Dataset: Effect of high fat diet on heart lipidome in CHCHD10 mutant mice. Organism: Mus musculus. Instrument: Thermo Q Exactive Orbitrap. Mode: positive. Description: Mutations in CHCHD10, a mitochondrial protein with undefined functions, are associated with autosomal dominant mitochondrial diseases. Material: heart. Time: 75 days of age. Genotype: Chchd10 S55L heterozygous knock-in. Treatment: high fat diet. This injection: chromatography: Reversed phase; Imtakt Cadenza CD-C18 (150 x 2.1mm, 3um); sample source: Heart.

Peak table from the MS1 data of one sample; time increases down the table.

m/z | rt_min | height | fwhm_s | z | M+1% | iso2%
565.5539 | 25.19 | 2.3e6 | 10 | 1 | 37 | -
953.7917 | 25.19 | 1.7e6 | 7 | 1 | 72 | 24
1017.9027 | 25.19 | 1.2e6 | 7 | - | - | -
1016.8985 | 25.19 | 1.1e6 | 13 | - | - | -
662.9480 | 25.19 | 8.8e5 | 142 | - | - | -
933.7864 | 25.19 | 8.0e5 | 20 | - | - | -
815.7442 | 25.19 | 8.0e5 | 7 | 1 | 58 | -
793.7628 | 25.19 | 7.9e5 | 6 | 1 | 55 | -
894.8837 | 25.19 | 3.4e5 | 7 | - | - | -
926.8527 | 25.19 | 3.3e5 | 6 | - | - | -
927.8563 | 25.19 | 3.3e5 | 8 | - | - | -
1022.9058 | 25.19 | 3.1e5 | 10 | - | - | -
665.4596 | 25.19 | 3.1e5 | 12 | - | - | -
615.5703 | 25.19 | 2.9e5 | 11 | - | - | -
549.4864 | 25.19 | 2.9e5 | 13 | - | - | -
605.5496 | 25.21 | 5.3e6 | 8 | 1 | 42 | -
633.5807 | 25.21 | 1.5e6 | 7 | 1 | 46 | -
1042.9701 | 25.21 | 1.3e6 | 11 | 1 | 63 | -
996.7803 | 25.21 | 1.2e6 | 7 | 1 | 66 | -
1022.7963 | 25.21 | 7.1e5 | 8 | 1 | 67 | -
996.8900 | 25.21 | 5.6e5 | 17 | - | - | -
570.4567 | 25.21 | 3.3e5 | 20 | - | - | -
969.7612 | 25.21 | 3.3e5 | 6 | - | - | -
976.9244 | 25.23 | 4.4e6 | 7 | 1 | 60 | 26
948.8898 | 25.23 | 3.7e6 | 12 | 1 | 64 | -
927.7754 | 25.23 | 2.5e6 | 7 | 1 | 54 | 30
579.5343 | 25.23 | 2.0e6 | 7 | 1 | 29 | -
607.5656 | 25.23 | 2.0e6 | 8 | 1 | 44 | -
969.8220 | 25.23 | 9.4e5 | 11 | 1 | 61 | -
907.9438 | 25.23 | 8.2e5 | 6 | - | - | -
944.8104 | 25.23 | 8.2e5 | 20 | - | - | -
661.9520 | 25.23 | 5.5e5 | 131 | - | - | -
482.4053 | 25.23 | 4.6e5 | 138 | - | - | -
633.5316 | 25.23 | 3.2e5 | 133 | - | - | -
695.0105 | 25.23 | 3.1e5 | 143 | - | - | -
885.7865 | 25.25 | 3.3e6 | 10 | 1 | 66 | 22
964.9224 | 25.25 | 1.7e6 | 8 | 1 | 83 | 19
664.4568 | 25.25 | 7.9e5 | 157 | - | - | -
765.5773 | 25.25 | 6.5e5 | 145 | - | - | -
901.7616 | 25.25 | 5.0e5 | 7 | - | - | -
924.8439 | 25.25 | 4.7e5 | 16 | 1 | 74 | -
510.5607 | 25.27 | 4.3e5 | 6 | - | - | -
1044.9274 | 25.27 | 3.4e5 | 18 | 1 | 96 | -
970.7648 | 25.27 | 3.3e5 | 6 | 1 | 67 | -
1183.0554 | 25.27 | 3.0e5 | 11 | - | - | -
1127.0600 | 25.29 | 2.3e6 | 8 | 1 | 80 | 40
919.8066 | 25.29 | 1.7e6 | 10 | 1 | 52 | -
1036.9226 | 25.29 | 1.3e6 | 13 | 1 | 67 | -
897.8205 | 25.29 | 6.3e5 | 21 | 1 | 81 | -
736.0618 | 25.29 | 4.2e5 | 142 | - | - | -
660.9527 | 25.29 | 4.1e5 | 130 | - | - | -
1157.0404 | 25.29 | 2.9e5 | 16 | 1 | 75 | -
392.2876 | 25.29 | 2.7e5 | 135 | - | - | -
966.8822 | 25.31 | 6.1e6 | 13 | 1 | 77 | -
1010.9076 | 25.31 | 2.6e6 | 17 | 1 | 68 | -
850.8206 | 25.31 | 6.9e5 | 8 | 1 | 75 | -
738.0586 | 25.31 | 4.0e5 | 125 | - | - | -
606.6542 | 25.31 | 3.8e5 | 7 | - | - | -
972.8923 | 25.33 | 3.8e6 | 12 | 1 | 70 | -
945.8218 | 25.33 | 1.5e6 | 12 | 1 | 56 | -
971.8369 | 25.33 | 8.2e5 | 11 | 1 | 68 | -
998.9069 | 25.33 | 6.0e5 | 14 | 1 | 91 | -
1024.9627 | 25.33 | 3.7e5 | 16 | - | - | -
862.7861 | 25.33 | 2.9e5 | 12 | - | - | -
903.7422 | 25.35 | 4.0e5 | 29 | - | - | -
977.8459 | 25.35 | 3.4e5 | 10 | - | - | -
739.0558 | 25.35 | 3.3e5 | 125 | - | - | -
920.8617 | 25.37 | 5.4e6 | 8 | 1 | 64 | 25
675.6772 | 25.37 | 1.8e6 | 6 | 1 | 46 | -
737.0575 | 25.37 | 6.9e5 | 142 | - | - | -
1026.9933 | 25.37 | 5.7e5 | 7 | 1 | 85 | -
923.8387 | 25.37 | 5.4e5 | 18 | - | - | -
854.7280 | 25.37 | 3.2e5 | 13 | - | - | -
857.7544 | 25.37 | 3.1e5 | 18 | - | - | -
1015.8647 | 25.37 | 2.9e5 | 10 | - | - | -
942.8822 | 25.39 | 4.6e6 | 24 | - | - | -
895.8506 | 25.39 | 8.9e5 | 13 | 1 | 48 | -
680.6324 | 25.39 | 7.1e5 | 7 | 1 | 61 | -
858.8269 | 25.39 | 4.1e5 | 10 | 1 | 56 | -
668.6335 | 25.39 | 3.4e5 | 7 | - | - | -
680.4803 | 25.39 | 3.1e5 | 122 | - | - | -
632.5283 | 25.41 | 6.1e5 | 146 | - | - | -
832.8099 | 25.41 | 4.7e5 | 10 | 1 | 72 | -
643.6017 | 25.41 | 3.7e5 | 10 | 1 | 50 | -
1056.9875 | 25.41 | 3.0e5 | 13 | 1 | 68 | -
1012.9222 | 25.43 | 2.1e6 | 12 | 1 | 69 | -
617.5861 | 25.43 | 8.7e5 | 11 | 1 | 41 | -
974.9476 | 25.43 | 7.1e5 | 7 | 1 | 65 | -
899.8407 | 25.43 | 4.8e5 | 7 | 1 | 56 | -
438.3789 | 25.43 | 3.2e5 | 144 | - | - | -
869.7921 | 25.45 | 5.8e6 | 7 | 1 | 63 | 20
895.8078 | 25.45 | 3.1e6 | 10 | 1 | 61 | -
563.5392 | 25.45 | 2.4e6 | 10 | 1 | 38 | -
847.8102 | 25.45 | 1.8e6 | 8 | 1 | 77 | 26
1018.9159 | 25.45 | 1.6e6 | 10 | 1 | 75 | -
921.8224 | 25.45 | 1.3e6 | 10 | 1 | 77 | -
873.8260 | 25.45 | 8.7e5 | 8 | 1 | 70 | 19
619.6018 | 25.45 | 6.9e5 | 12 | 1 | 45 | -
885.7658 | 25.45 | 6.2e5 | 6 | 1 | 54 | -
1000.9646 | 25.45 | 3.5e5 | 8 | 1 | 56 | -
